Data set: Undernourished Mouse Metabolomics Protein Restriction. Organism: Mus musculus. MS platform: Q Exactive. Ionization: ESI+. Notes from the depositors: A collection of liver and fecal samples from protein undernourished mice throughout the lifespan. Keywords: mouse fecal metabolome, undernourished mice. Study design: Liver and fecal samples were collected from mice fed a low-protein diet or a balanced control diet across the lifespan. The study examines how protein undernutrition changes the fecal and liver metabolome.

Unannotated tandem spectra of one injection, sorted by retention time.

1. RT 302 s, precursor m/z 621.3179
  86.0948(5)
  120.0788(5)
  121.0867(4)
  135.0655(5)
  137.0573(15)
  164.0679(6)
  194.0782(4)
  210.1099(4)
  211.1198(7)
  226.1067(4)
  240.1211(6)
  269.1227(5)
  271.1389(7)
  285.1182(6)
  297.1182(7)
  299.1335(31)
  301.1490(6)
  318.1535(7)
  333.1774(29)
  337.1016(5)
  346.1854(49)
  348.2009(21)
  358.1461(18)
  373.1688(97)
  392.1896(8)
  405.1950(8)
  406.2042(13)
  464.2101(53)
  465.2176(21)
  466.2252(5)
  496.2365(12)
  497.2445(14)
  589.2911(100)
  621.3127(7)

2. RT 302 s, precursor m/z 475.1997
  214.1419(4)
  227.1138(5)
  241.1291(12)
  269.1238(8)
  273.1548(12)
  283.1380(6)
  285.1541(4)
  301.1492(77)
  329.1436(100)
  475.1960(6)

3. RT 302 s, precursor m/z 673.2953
  70.0640(11)
  86.0950(8)
  96.0791(12)
  121.0740(8)
  124.0736(100)
  136.0734(7)
  138.0526(6)
  138.0890(13)
  148.0732(6)
  149.0683(11)
  162.0522(8)
  162.0890(6)
  166.0835(12)
  167.0791(11)
  192.0623(6)
  192.0992(10)
  194.0780(7)
  204.0616(7)
  209.1253(17)
  222.0713(6)
  261.1195(10)
  264.0827(7)
  324.1018(25)
  331.1226(6)
  403.1805(7)
  447.1674(7)
  514.2069(19)
  532.2196(15)
  556.2515(6)
  575.2700(9)
  593.2874(7)
  613.2693(19)
  619.2651(7)
  637.2701(16)
  641.2993(6)
  655.2830(31)

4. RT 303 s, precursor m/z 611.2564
  81.0684(4)
  93.0683(5)
  95.0838(7)
  105.0681(5)
  107.0838(6)
  119.0835(7)
  126.0198(75)
  133.0989(5)
  143.0832(5)
  145.0987(7)
  157.0985(12)
  159.1144(6)
  169.0982(8)
  171.1137(6)
  183.1138(10)
  185.1294(8)
  197.1291(7)
  199.1448(9)
  208.0602(21)
  209.1289(12)
  211.1438(7)
  223.1445(5)
  225.1598(8)
  227.1388(14)
  229.1544(6)
  235.1439(11)
  253.1547(9)
  261.1579(5)
  317.2205(17)
  335.2309(48)
  353.2410(12)
  460.2431(36)
  478.2537(100)
  496.2640(29)
  514.2742(55)
  531.3007(16)

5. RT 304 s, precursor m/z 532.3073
  67.0531(5)
  81.0685(7)
  85.0634(5)
  93.0684(6)
  95.0839(8)
  105.0681(9)
  107.0836(8)
  108.0095(6)
  109.0994(5)
  119.0835(8)
  126.0198(100)
  131.0835(5)
  133.0990(8)
  143.0832(5)
  145.0989(8)
  147.1142(6)
  157.0984(7)
  159.1142(9)
  183.1136(5)
  197.1294(5)
  199.1448(5)
  208.0603(8)
  209.1285(5)
  211.1449(5)
  335.2307(14)
  336.2341(8)
  353.2413(9)
  354.2439(8)
  460.2435(15)
  461.2460(7)
  478.2537(33)
  479.2567(31)
  496.2635(22)
  497.2668(29)
  514.2715(9)
  515.2768(9)

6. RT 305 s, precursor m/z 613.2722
  81.0684(7)
  93.0684(5)
  95.0839(8)
  105.0682(8)
  107.0837(8)
  109.0991(4)
  119.0834(9)
  126.0198(59)
  131.0833(5)
  133.0989(6)
  143.0830(5)
  145.0988(7)
  147.1141(5)
  157.0983(10)
  159.1142(10)
  171.1143(6)
  183.1141(6)
  185.1294(8)
  199.1447(13)
  208.0603(13)
  209.1288(18)
  211.1451(6)
  213.1600(11)
  225.1595(4)
  227.1394(16)
  227.1747(8)
  319.2362(17)
  337.2463(33)
  462.2589(100)
  480.2688(59)
  498.2796(43)
  516.2899(18)
  533.3166(4)

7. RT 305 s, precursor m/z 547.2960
  79.0530(4)
  81.0685(9)
  93.0683(10)
  95.0838(11)
  105.0681(10)
  107.0837(10)
  108.0093(5)
  109.0993(5)
  119.0834(9)
  121.0990(7)
  126.0198(72)
  131.0834(5)
  133.0988(9)
  135.1145(5)
  143.0835(5)
  145.0988(9)
  147.1142(9)
  157.0982(6)
  159.1141(7)
  171.1143(5)
  175.1086(6)
  199.1451(5)
  208.0601(10)
  323.2309(8)
  333.2137(5)
  351.2246(8)
  369.2350(6)
  387.2455(16)
  448.2442(13)
  458.2263(5)
  466.2533(10)
  476.2370(20)
  494.2480(33)
  512.2585(100)

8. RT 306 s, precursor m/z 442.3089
  55.0535(6)
  67.0532(5)
  79.0529(4)
  81.0685(12)
  93.0684(9)
  95.0839(15)
  105.0680(10)
  107.0837(10)
  109.0995(5)
  119.0835(9)
  121.0992(6)
  131.0835(8)
  133.0990(7)
  143.0830(6)
  145.0988(10)
  147.1144(7)
  155.0828(5)
  157.0986(14)
  159.1139(13)
  169.0982(6)
  171.1140(5)
  173.1293(4)
  183.1135(5)
  185.1294(6)
  197.1293(8)
  199.1452(5)
  211.1445(18)
  225.1599(6)
  271.1644(4)
  311.1944(6)
  317.2213(5)
  335.2307(15)
  353.2409(82)
  371.2513(100)
  389.2613(62)
  407.2715(6)

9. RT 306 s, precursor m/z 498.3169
  55.0536(6)
  67.0532(7)
  81.0685(12)
  93.0683(9)
  95.0839(12)
  98.0584(6)
  105.0681(13)
  107.0836(12)
  108.0459(38)
  109.0994(7)
  119.0835(10)
  121.0991(7)
  126.0198(100)
  131.0834(8)
  133.0988(11)
  145.0987(10)
  147.1142(10)
  157.0986(10)
  159.1142(15)
  161.1296(8)
  185.1294(8)
  199.1446(8)
  208.0603(9)
  209.1289(9)
  213.1600(7)
  227.1395(7)
  319.2361(11)
  337.2464(29)
  355.2565(9)
  398.2981(18)
  416.3080(18)
  434.3185(30)
  444.2849(7)
  462.2593(31)
  462.3050(10)
  480.2617(26)

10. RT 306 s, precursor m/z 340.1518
  55.0535(4)
  69.0687(5)
  79.0530(6)
  81.0685(8)
  83.0841(6)
  91.0526(7)
  93.0683(4)
  95.0839(6)
  105.0681(6)
  107.0473(11)
  107.0838(8)
  109.0994(8)
  117.0679(7)
  119.0834(6)
  126.0892(8)
  131.0833(13)
  145.0987(12)
  159.1143(6)
  187.1449(17)
  215.1393(100)
  340.1501(6)

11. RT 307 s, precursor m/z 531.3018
  67.0532(5)
  81.0685(8)
  85.0634(4)
  93.0683(7)
  95.0839(9)
  105.0680(7)
  107.0837(7)
  108.0096(7)
  109.0995(4)
  119.0835(9)
  121.0992(5)
  126.0198(100)
  131.0833(5)
  133.0991(6)
  135.1144(4)
  143.0831(4)
  145.0986(7)
  147.1144(7)
  157.0986(7)
  159.1141(8)
  169.0984(4)
  175.1088(5)
  183.1141(5)
  185.1289(4)
  197.1290(5)
  208.0601(5)
  209.1289(5)
  211.1439(4)
  317.2202(6)
  335.2308(19)
  353.2410(16)
  371.2515(6)
  460.2430(16)
  478.2535(48)
  496.2643(70)
  514.2721(11)

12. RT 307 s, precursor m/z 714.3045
  86.0950(5)
  106.0632(11)
  108.0790(5)
  120.0790(7)
  136.0737(3)
  147.0896(3)
  148.0731(46)
  150.0890(5)
  164.0680(6)
  166.0835(12)
  174.0519(3)
  175.0834(3)
  191.0785(7)
  192.0620(3)
  201.0988(3)
  229.1299(3)
  231.1461(4)
  255.0764(3)
  256.0835(4)
  257.0541(5)
  271.0700(4)
  271.1396(3)
  273.0855(27)
  273.1542(17)
  291.1652(5)
  299.0643(32)
  300.1659(3)
  342.1750(4)
  384.1851(3)
  398.1682(10)
  408.1498(3)
  424.1456(19)
  448.1452(3)
  466.1563(11)
  696.2955(7)
  714.3036(100)

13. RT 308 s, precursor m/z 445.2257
  72.0795(64)
  137.0574(100)
  179.0673(15)
  250.1391(53)
  267.1655(45)
  445.2257(41)

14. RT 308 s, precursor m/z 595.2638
  55.0535(8)
  67.0531(5)
  83.0840(8)
  85.0632(11)
  93.0683(4)
  107.0838(5)
  108.0095(6)
  119.0836(6)
  121.0991(4)
  126.0198(92)
  136.0734(6)
  159.1141(5)
  166.0835(8)
  180.0993(6)
  211.1186(4)
  212.1249(6)
  225.1354(4)
  227.1745(4)
  285.1542(12)
  286.1581(9)
  337.2461(11)
  343.1585(9)
  344.1647(32)
  345.1716(54)
  346.1726(9)
  355.2564(12)
  469.2468(6)
  470.2546(15)
  480.2693(100)

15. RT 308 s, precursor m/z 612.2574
  93.0683(9)
  95.0840(9)
  107.0838(8)
  119.0836(8)
  126.0198(100)
  138.0527(7)
  145.0989(9)
  157.0982(12)
  159.1143(8)
  169.0991(8)
  183.1139(8)
  185.1290(9)
  199.1447(9)
  204.0832(8)
  208.0601(19)
  209.1294(11)
  227.1390(13)
  235.1440(9)
  317.2206(9)
  318.2247(9)
  335.2313(26)
  336.2346(25)
  337.2477(8)
  353.2422(8)
  460.2435(16)
  461.2473(23)
  462.2596(21)
  478.2539(51)
  479.2569(58)
  480.2690(31)
  496.2644(12)
  497.2668(16)
  498.2777(9)
  514.2745(27)
  515.2776(37)
  532.3051(11)

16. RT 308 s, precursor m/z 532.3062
  55.0535(5)
  81.0685(8)
  85.0632(5)
  93.0683(10)
  95.0839(9)
  105.0682(6)
  107.0836(7)
  108.0092(7)
  119.0833(7)
  121.0991(6)
  124.0406(10)
  126.0198(100)
  131.0832(5)
  133.0989(7)
  143.0828(5)
  145.0983(7)
  147.1143(7)
  157.0984(6)
  159.1141(11)
  183.1131(6)
  208.0597(8)
  209.1287(5)
  227.1392(5)
  335.2306(14)
  336.2337(10)
  353.2405(10)
  354.2433(10)
  460.2417(15)
  461.2434(9)
  478.2522(30)
  479.2549(28)
  480.2691(6)
  496.2638(27)
  497.2668(33)
  514.2714(7)
  515.2767(7)

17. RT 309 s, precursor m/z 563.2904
  55.0536(6)
  76.0380(36)
  81.0685(11)
  93.0683(8)
  95.0839(10)
  105.0680(10)
  107.0837(12)
  109.0994(6)
  119.0835(9)
  121.0991(6)
  131.0835(8)
  133.0991(9)
  143.0830(6)
  145.0987(10)
  147.1142(7)
  157.0986(12)
  158.0786(14)
  159.1140(14)
  169.0985(6)
  171.1138(10)
  183.1133(9)
  185.1294(10)
  197.1290(6)
  199.1445(13)
  209.1288(27)
  211.1443(9)
  213.1599(15)
  225.1597(9)
  227.1389(15)
  227.1746(9)
  319.2361(25)
  337.2463(42)
  412.2768(100)
  430.2871(82)
  448.2975(55)
  466.3076(13)

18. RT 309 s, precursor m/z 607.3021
  116.0685(8)
  120.0787(8)
  124.0736(21)
  138.0891(9)
  164.0676(6)
  166.0832(4)
  180.0988(100)
  257.1243(9)
  271.1391(5)
  287.1324(6)
  301.1490(11)
  303.1648(41)
  315.1278(8)
  317.1440(62)
  359.1536(15)
  470.2183(6)
  482.2189(16)
  483.2285(4)
  589.2938(6)
  607.3021(7)

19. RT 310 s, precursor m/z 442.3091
  55.0535(7)
  67.0532(9)
  79.0528(8)
  81.0685(19)
  91.0526(7)
  93.0682(12)
  95.0839(21)
  105.0683(12)
  107.0836(15)
  109.0994(12)
  119.0835(13)
  121.0993(11)
  123.0787(7)
  131.0833(9)
  133.0988(15)
  143.0833(10)
  145.0988(16)
  147.1147(10)
  151.1089(8)
  157.0985(19)
  159.1140(15)
  169.0979(7)
  171.1142(7)
  183.1135(8)
  185.1295(6)
  197.1287(10)
  211.1445(17)
  213.1599(6)
  245.1487(6)
  299.1594(7)
  317.2198(7)
  335.2300(18)
  353.2409(81)
  371.2510(100)
  389.2614(80)
  407.2726(6)

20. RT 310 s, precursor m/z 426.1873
  55.0536(6)
  93.0683(5)
  109.0993(8)
  125.0940(4)
  126.0198(11)
  137.0938(12)
  149.0935(10)
  165.0882(100)
  177.0878(6)
  189.0878(9)
  203.1031(26)
  205.1187(6)
  208.0603(7)
  273.1798(4)
  283.1641(12)
  301.1744(29)
  426.1865(26)

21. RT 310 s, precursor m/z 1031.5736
  70.0640(21)
  72.0797(8)
  81.0684(8)
  84.0429(5)
  84.0792(9)
  86.0949(13)
  93.0683(6)
  95.0838(7)
  105.0680(9)
  107.0835(7)
  108.0096(7)
  109.0995(5)
  110.0695(5)
  119.0837(6)
  120.0789(5)
  121.0989(6)
  126.0198(100)
  129.1002(7)
  131.0835(6)
  133.0987(8)
  135.1144(5)
  145.0986(6)
  147.1145(10)
  157.0985(6)
  159.1139(14)
  161.1299(9)
  185.1292(6)
  199.1442(9)
  208.0601(7)
  213.1602(7)
  319.2357(9)
  337.2460(16)
  355.2579(9)
  462.2588(39)
  480.2691(88)
  498.2789(16)

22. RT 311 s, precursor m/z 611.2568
  55.0535(4)
  81.0685(4)
  95.0839(6)
  105.0682(5)
  107.0836(5)
  119.0837(7)
  126.0198(70)
  133.0990(5)
  143.0829(5)
  145.0988(5)
  157.0985(10)
  159.1142(6)
  169.0983(6)
  171.1138(5)
  180.0994(8)
  183.1139(9)
  185.1295(7)
  197.1288(5)
  199.1444(10)
  208.0603(18)
  209.1288(12)
  211.1443(6)
  223.1446(5)
  225.1599(6)
  227.1392(12)
  235.1437(10)
  243.1703(5)
  253.1542(9)
  317.2207(14)
  335.2309(47)
  353.2409(14)
  460.2432(37)
  478.2539(100)
  496.2639(26)
  514.2744(57)
  531.3006(16)

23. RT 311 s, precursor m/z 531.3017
  81.0685(10)
  93.0684(5)
  95.0839(11)
  105.0681(8)
  107.0837(9)
  108.0095(6)
  109.0994(4)
  119.0836(9)
  121.0992(6)
  124.0406(6)
  126.0198(100)
  131.0834(6)
  133.0990(10)
  135.1147(7)
  143.0830(5)
  145.0987(8)
  147.1141(6)
  157.0990(7)
  159.1142(9)
  171.1139(6)
  173.1300(5)
  183.1134(6)
  185.1298(6)
  197.1290(7)
  199.1449(6)
  208.0604(9)
  209.1287(5)
  211.1440(5)
  317.2216(7)
  335.2308(22)
  353.2411(15)
  371.2513(5)
  460.2426(19)
  478.2532(60)
  496.2639(54)
  514.2718(14)

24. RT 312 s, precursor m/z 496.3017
  81.0685(9)
  93.0683(13)
  95.0841(9)
  98.0584(47)
  100.0741(7)
  105.0681(13)
  107.0837(10)
  108.0459(100)
  119.0836(11)
  126.0198(43)
  133.0986(9)
  143.0828(10)
  145.0988(14)
  147.1146(7)
  157.0984(12)
  159.1140(13)
  169.0988(9)
  183.1141(9)
  185.1292(9)
  197.1291(10)
  199.1445(8)
  209.1292(11)
  211.1443(9)
  223.1447(7)
  227.1390(10)
  317.2210(14)
  335.2307(32)
  353.2408(26)
  378.2718(14)
  396.2822(23)
  414.2925(72)
  432.3023(42)
  442.2714(8)
  460.2892(17)
  478.2960(66)
  496.3024(89)

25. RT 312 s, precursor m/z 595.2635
  55.0536(7)
  83.0840(7)
  85.0634(12)
  95.0839(5)
  107.0834(5)
  108.0096(6)
  119.0835(4)
  123.0783(5)
  124.0736(5)
  126.0198(90)
  136.0735(5)
  159.1138(5)
  166.0838(10)
  180.0983(6)
  211.1196(5)
  212.1248(5)
  225.1349(4)
  227.1746(5)
  271.1393(4)
  285.1554(10)
  286.1581(7)
  337.2458(9)
  343.1601(8)
  344.1648(26)
  345.1717(45)
  346.1724(9)
  355.2564(10)
  469.2458(4)
  470.2546(13)
  480.2693(100)

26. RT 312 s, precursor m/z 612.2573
  84.0430(19)
  95.0841(10)
  126.0198(100)
  126.0527(23)
  133.0989(8)
  145.0984(11)
  157.0984(13)
  159.1139(8)
  169.0984(8)
  180.0987(21)
  181.1022(8)
  183.1139(10)
  185.1297(8)
  197.1289(9)
  199.1447(11)
  204.0832(21)
  208.0601(19)
  209.1288(13)
  211.1446(9)
  227.1394(11)
  317.2210(9)
  318.2252(8)
  335.2304(33)
  336.2338(30)
  460.2432(21)
  461.2467(26)
  462.2584(14)
  478.2539(51)
  479.2568(67)
  480.2685(23)
  496.2648(16)
  497.2674(15)
  514.2743(28)
  515.2773(35)
  531.3011(8)
  532.3023(11)

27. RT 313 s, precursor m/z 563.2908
  70.0639(6)
  76.0380(29)
  81.0686(13)
  85.0632(6)
  93.0684(12)
  95.0839(10)
  105.0680(10)
  107.0837(14)
  109.0994(10)
  116.0686(16)
  119.0834(11)
  133.0988(12)
  143.0830(7)
  145.0986(11)
  147.1143(9)
  157.0988(13)
  158.0785(11)
  159.1142(15)
  161.1299(7)
  171.1140(8)
  183.1137(11)
  185.1293(9)
  187.1455(8)
  197.1290(7)
  199.1454(14)
  209.1288(16)
  211.1446(7)
  213.1598(11)
  225.1601(6)
  227.1387(13)
  227.1749(7)
  319.2353(22)
  337.2465(32)
  412.2778(74)
  430.2874(100)
  448.2983(43)

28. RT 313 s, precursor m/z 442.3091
  55.0535(7)
  67.0532(6)
  81.0685(14)
  93.0683(9)
  95.0839(22)
  101.0579(5)
  105.0682(11)
  107.0837(9)
  109.0993(6)
  119.0835(8)
  121.0990(7)
  129.0674(5)
  131.0833(8)
  133.0991(8)
  137.0574(9)
  143.0832(8)
  145.0988(10)
  147.1143(6)
  155.0831(7)
  157.0986(11)
  159.1140(9)
  169.0978(6)
  171.1138(5)
  183.1136(7)
  185.1289(5)
  197.1289(9)
  211.1447(20)
  237.1601(5)
  252.1828(8)
  253.1907(8)
  270.1932(10)
  271.1645(6)
  335.2312(20)
  353.2411(80)
  371.2512(100)
  389.2614(37)

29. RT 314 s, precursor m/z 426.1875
  55.0535(6)
  67.0532(6)
  81.0684(5)
  93.0683(6)
  97.0993(5)
  107.0836(4)
  109.0992(7)
  119.0836(5)
  126.0198(12)
  137.0938(11)
  149.0938(10)
  165.0882(100)
  177.0880(7)
  189.0877(10)
  203.1033(26)
  205.1188(7)
  208.0608(6)
  273.1797(5)
  283.1646(12)
  301.1750(27)
  354.2446(4)
  372.2546(5)
  390.2637(5)
  426.1867(28)

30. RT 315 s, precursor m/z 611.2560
  55.0536(5)
  95.0840(6)
  120.0787(5)
  124.0407(6)
  124.0736(23)
  126.0199(49)
  138.0889(6)
  143.0830(5)
  157.0984(9)
  159.1143(5)
  164.0677(7)
  169.0980(6)
  180.0989(100)
  181.1022(20)
  183.1136(7)
  185.1291(6)
  197.1288(5)
  199.1448(7)
  208.0603(14)
  209.1290(10)
  211.1451(5)
  225.1603(6)
  227.1392(11)
  235.1441(7)
  253.1542(6)
  303.1650(42)
  304.1687(14)
  317.2207(10)
  335.2310(37)
  353.2411(8)
  460.2370(22)
  478.2520(65)
  486.2491(5)
  496.2604(18)
  514.2734(39)
  531.2999(11)
